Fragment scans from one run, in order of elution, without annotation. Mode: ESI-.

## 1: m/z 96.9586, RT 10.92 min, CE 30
mz_array: [78.9575, 79.9557, 96.9584]
intensity_array: [62, 4, 100]

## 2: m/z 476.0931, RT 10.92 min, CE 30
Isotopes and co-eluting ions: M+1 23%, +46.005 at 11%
mz_array: [58.9944, 87.0013, 102.9849, 143.0738, 145.9907, 167.9724, 189.0266, 223.0161, 229.1352, 255.1141, 267.0088, 298.1551, 398.1160, 426.3243, 439.7060]
intensity_array: [7, 2, 4, 2, 29, 100, 4, 3, 17, 4, 4, 5, 3, 2, 3]

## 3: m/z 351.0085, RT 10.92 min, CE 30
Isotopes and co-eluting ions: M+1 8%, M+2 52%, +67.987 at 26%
mz_array: [108.9887, 131.1191, 187.0165, 197.0033, 198.9984, 206.9880, 216.9875, 218.0311, 219.0259, 226.9916, 246.9993, 267.0046, 332.0363, 333.0371, 346.9474]
intensity_array: [8, 7, 9, 13, 13, 35, 7, 22, 46, 82, 100, 26, 7, 9, 7]

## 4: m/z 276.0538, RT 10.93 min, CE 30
mz_array: [72.9379, 129.0199, 130.0166, 131.0123, 143.0365, 144.0314, 145.0284, 170.9879, 188.9970, 192.9895, 212.9960, 214.9943, 216.9905, 218.0311, 228.9902, 231.0483, 232.0473, 233.0423, 234.9990, 236.9969, 244.0294, 245.0231, 254.9852, 257.0458, 258.0455, 259.0392, 276.0554]
intensity_array: [2, 7, 68, 100, 4, 37, 48, 3, 2, 40, 6, 2, 5, 3, 2, 3, 34, 16, 2, 5, 4, 3, 10, 4, 7, 4, 10]

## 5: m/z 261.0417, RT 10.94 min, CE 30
mz_array: [129.0199, 130.0167, 131.0123, 216.0382, 217.0358, 218.0309, 219.0269, 220.9831, 240.9904, 243.0307, 244.0290, 261.0435]
intensity_array: [27, 100, 64, 3, 17, 26, 4, 3, 2, 10, 8, 10]

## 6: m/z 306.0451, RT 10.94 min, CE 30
mz_array: [92.9947, 130.0170, 131.0120, 152.9960, 154.9916, 158.9875, 173.0270, 174.0242, 175.0191, 181.0062, 201.0160, 202.9930, 216.9905, 218.0311, 220.9831, 226.9951, 242.9878, 244.0284, 244.9831, 261.0438, 262.0384, 263.0353, 264.9925, 266.9881, 286.0046, 287.0385, 288.0335, 289.0324]
intensity_array: [3, 12, 17, 3, 4, 5, 10, 95, 100, 5, 6, 3, 4, 6, 8, 6, 8, 11, 7, 5, 15, 9, 3, 9, 3, 24, 66, 22]

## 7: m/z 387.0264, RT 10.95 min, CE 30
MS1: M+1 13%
mz_array: [195.8777, 216.9905, 222.9967, 243.0063, 254.9866, 260.9798, 263.0115, 282.9823, 286.9982, 339.8260]
intensity_array: [8, 25, 50, 100, 21, 9, 59, 45, 10, 8]

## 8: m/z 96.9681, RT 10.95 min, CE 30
mz_array: [78.9574, 79.9557]
intensity_array: [100, 8]

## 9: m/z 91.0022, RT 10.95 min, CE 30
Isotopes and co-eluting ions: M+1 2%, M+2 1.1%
mz_array: [50.4802, 69.1407, 71.7710, 72.0915]
intensity_array: [100, 74, 77, 94]

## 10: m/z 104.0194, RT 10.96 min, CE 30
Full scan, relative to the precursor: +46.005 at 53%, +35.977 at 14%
mz_array: [70.4145, 73.8046, 97.7163]
intensity_array: [100, 25, 30]

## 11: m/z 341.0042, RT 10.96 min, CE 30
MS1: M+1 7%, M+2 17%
mz_array: [70.8853, 76.1082, 86.0229, 112.0022, 117.0330, 137.1070, 154.9001, 180.1131, 181.1633, 207.0045, 211.8391, 216.9874, 224.1036, 229.1349, 232.9825, 236.9969, 237.9967, 254.9866, 255.1141, 257.0027, 260.9798, 280.9839, 300.9878]
intensity_array: [7, 3, 29, 13, 5, 4, 3, 15, 2, 2, 2, 72, 6, 8, 9, 100, 5, 2, 5, 17, 8, 7, 3]

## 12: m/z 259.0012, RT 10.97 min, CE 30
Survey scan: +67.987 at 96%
mz_array: [56.9362, 70.9040, 92.9947, 102.9473, 111.0053, 128.0234, 129.0198, 130.0166, 131.0123, 146.9373, 154.9914, 170.9858, 174.9975, 187.1330, 192.9900, 195.0044, 198.9984, 201.8321, 210.9993, 216.0383, 217.0352, 218.9870, 221.1858, 238.9924, 241.0380, 241.1445, 242.0342]
intensity_array: [3, 7, 3, 6, 3, 19, 100, 72, 8, 12, 17, 3, 39, 4, 9, 6, 9, 3, 3, 25, 19, 7, 3, 9, 5, 4, 19]

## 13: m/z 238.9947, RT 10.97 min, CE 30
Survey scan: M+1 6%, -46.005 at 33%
mz_array: [107.0119, 108.9887, 130.9910, 132.9899, 146.9847, 154.9914, 170.9856, 174.9974, 178.9922, 190.9916, 198.9825, 209.0793, 217.9914, 218.9870, 220.0265, 221.0236, 238.9924]
intensity_array: [9, 30, 10, 48, 22, 86, 100, 33, 38, 11, 93, 8, 11, 81, 13, 12, 33]

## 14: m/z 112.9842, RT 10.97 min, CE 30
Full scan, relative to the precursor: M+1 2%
mz_array: [68.9943, 112.9837]
intensity_array: [100, 4]

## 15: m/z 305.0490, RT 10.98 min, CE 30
mz_array: [92.9947, 130.0166, 131.0125, 154.9916, 173.0270, 174.0242, 175.0193, 178.9928, 181.0084, 192.9874, 198.9984, 201.0134, 204.9910, 216.9905, 218.0311, 220.9834, 224.9972, 240.9883, 243.0309, 244.0294, 244.9831, 261.0436, 262.0387, 264.9914, 284.9980, 286.0412, 287.0397, 288.0338]
intensity_array: [2, 12, 11, 9, 31, 100, 45, 3, 10, 3, 3, 12, 4, 6, 3, 15, 5, 3, 8, 7, 15, 12, 9, 12, 2, 12, 50, 43]

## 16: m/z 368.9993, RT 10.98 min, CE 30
mz_array: [72.9379, 198.9984, 205.0077, 216.8360, 216.9905, 225.0133, 235.2590, 236.9969, 244.9832, 264.9915, 284.9980]
intensity_array: [8, 11, 36, 10, 33, 49, 9, 12, 100, 90, 21]

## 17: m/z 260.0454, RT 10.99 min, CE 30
mz_array: [128.0230, 129.0199, 130.0167, 131.0124, 154.9914, 174.9968, 216.0383, 217.0328, 218.0312, 220.9831, 240.9883, 242.0350, 243.0307, 260.0460]
intensity_array: [4, 61, 100, 28, 5, 4, 10, 27, 10, 3, 3, 8, 14, 9]

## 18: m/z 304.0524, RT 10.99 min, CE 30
mz_array: [129.0199, 130.0153, 130.9924, 154.9916, 172.0297, 173.0269, 174.0243, 175.0194, 178.9928, 181.0085, 195.0070, 198.9984, 201.0133, 204.9910, 216.9905, 219.0054, 220.9831, 223.0003, 224.9972, 241.0096, 243.0309, 244.9824, 260.0465, 261.0438, 264.9925, 282.9825, 286.0413, 287.0395]
intensity_array: [10, 17, 11, 6, 17, 100, 86, 20, 9, 14, 7, 12, 22, 8, 15, 9, 24, 7, 7, 6, 13, 31, 12, 16, 16, 8, 43, 77]

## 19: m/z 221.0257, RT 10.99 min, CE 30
mz_array: [70.9091, 75.0821, 89.0042, 92.9947, 103.9191, 113.0008, 116.9934, 131.0123, 135.9916, 137.0005, 145.0285, 154.9914, 157.0078, 161.0030, 174.0245, 175.0193, 176.0185, 180.9900, 192.9900, 200.9971]
intensity_array: [4, 4, 8, 9, 11, 9, 6, 5, 4, 7, 5, 33, 5, 4, 27, 100, 12, 11, 6, 6]

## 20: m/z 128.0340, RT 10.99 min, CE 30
mz_array: [50.3288, 66.8791, 69.3090, 71.0947, 71.2291, 88.8054, 95.2808, 106.5952, 128.0345]
intensity_array: [27, 26, 24, 27, 78, 26, 30, 26, 100]

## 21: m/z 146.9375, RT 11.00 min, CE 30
mz_array: [73.0059, 102.9473, 139.8206]
intensity_array: [75, 100, 76]

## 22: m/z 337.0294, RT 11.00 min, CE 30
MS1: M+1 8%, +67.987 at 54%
mz_array: [146.9373, 173.0011, 186.9995, 193.0078, 204.9882, 210.9790, 213.0138, 232.9823, 236.9969, 252.9901, 256.9833, 316.9872]
intensity_array: [9, 11, 16, 42, 24, 11, 52, 100, 10, 43, 15, 13]

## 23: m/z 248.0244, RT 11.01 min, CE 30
mz_array: [68.9943, 78.9987, 112.9837, 115.0191, 130.0167, 130.9909, 161.0011, 168.9888, 173.0270, 174.0242, 175.0197, 176.9972, 178.9928, 180.9883, 182.9856, 188.9970, 198.9984, 201.0214, 202.0199, 203.0147, 206.9875, 209.0019, 217.0326, 218.0308, 219.0261, 220.0296, 226.9919, 228.9902]
intensity_array: [5, 6, 10, 8, 17, 83, 5, 17, 9, 59, 44, 13, 8, 22, 8, 11, 5, 14, 76, 52, 12, 9, 24, 100, 44, 8, 16, 32]

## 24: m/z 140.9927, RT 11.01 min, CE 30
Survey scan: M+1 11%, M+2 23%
mz_array: [51.2516, 57.7629, 59.6816, 72.9390, 78.6754, 79.0233, 91.6494, 96.6549, 96.9132]
intensity_array: [71, 70, 71, 99, 76, 67, 74, 100, 67]

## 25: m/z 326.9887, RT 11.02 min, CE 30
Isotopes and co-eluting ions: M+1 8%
mz_array: [68.0118, 151.9904, 203.0122, 223.0193, 242.9877, 266.9881, 286.9936]
intensity_array: [3, 3, 6, 3, 100, 14, 8]

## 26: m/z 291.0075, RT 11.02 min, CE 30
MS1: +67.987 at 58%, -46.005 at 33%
mz_array: [60.9866, 72.0672, 129.0199, 130.0167, 131.0125, 145.0283, 166.9918, 185.0574, 186.9971, 188.0004, 191.7927, 204.9882, 207.0048, 210.9819, 217.0330, 218.0311, 220.9831, 227.0114, 230.9884, 242.9878, 244.0258, 245.0231, 250.9944, 261.0438, 270.9798]
intensity_array: [6, 11, 10, 39, 42, 28, 14, 6, 100, 6, 6, 18, 52, 10, 12, 16, 6, 8, 23, 8, 9, 9, 16, 10, 12]

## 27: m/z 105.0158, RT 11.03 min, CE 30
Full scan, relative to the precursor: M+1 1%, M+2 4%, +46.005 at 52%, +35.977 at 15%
mz_array: [54.1874, 64.0971, 65.2195, 71.6661, 73.8798]
intensity_array: [43, 45, 41, 100, 46]

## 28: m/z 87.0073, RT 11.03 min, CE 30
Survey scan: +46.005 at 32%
mz_array: [50.7637, 87.0075]
intensity_array: [57, 100]

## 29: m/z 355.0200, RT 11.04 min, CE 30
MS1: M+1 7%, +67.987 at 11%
mz_array: [135.1576, 188.9970, 190.9916, 204.9878, 208.9303, 210.9989, 226.9919, 231.0047, 232.0073, 242.9878, 247.0032, 248.9775, 251.0135, 254.9904, 266.9881, 270.9840, 274.9969, 318.6586]
intensity_array: [3, 3, 4, 26, 3, 47, 4, 100, 4, 4, 4, 5, 38, 7, 5, 14, 10, 4]

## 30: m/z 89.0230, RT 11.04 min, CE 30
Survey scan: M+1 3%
mz_array: [53.3047, 54.1353, 60.9916, 70.9652, 79.3911, 89.0233]
intensity_array: [4, 3, 6, 7, 3, 100]

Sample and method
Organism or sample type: Homo sapiens
Instrument: Agilent 6545 QTOF
Run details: strain: MDA-MB-231; genotype: control (empty vector); extract: 80% methanol; material: breast cancer cells; chromatography: Reversed phase; Agilent InfityLab Poroshell 120 SB-C18 (100 x 2.1mm, 2.7um)
Title: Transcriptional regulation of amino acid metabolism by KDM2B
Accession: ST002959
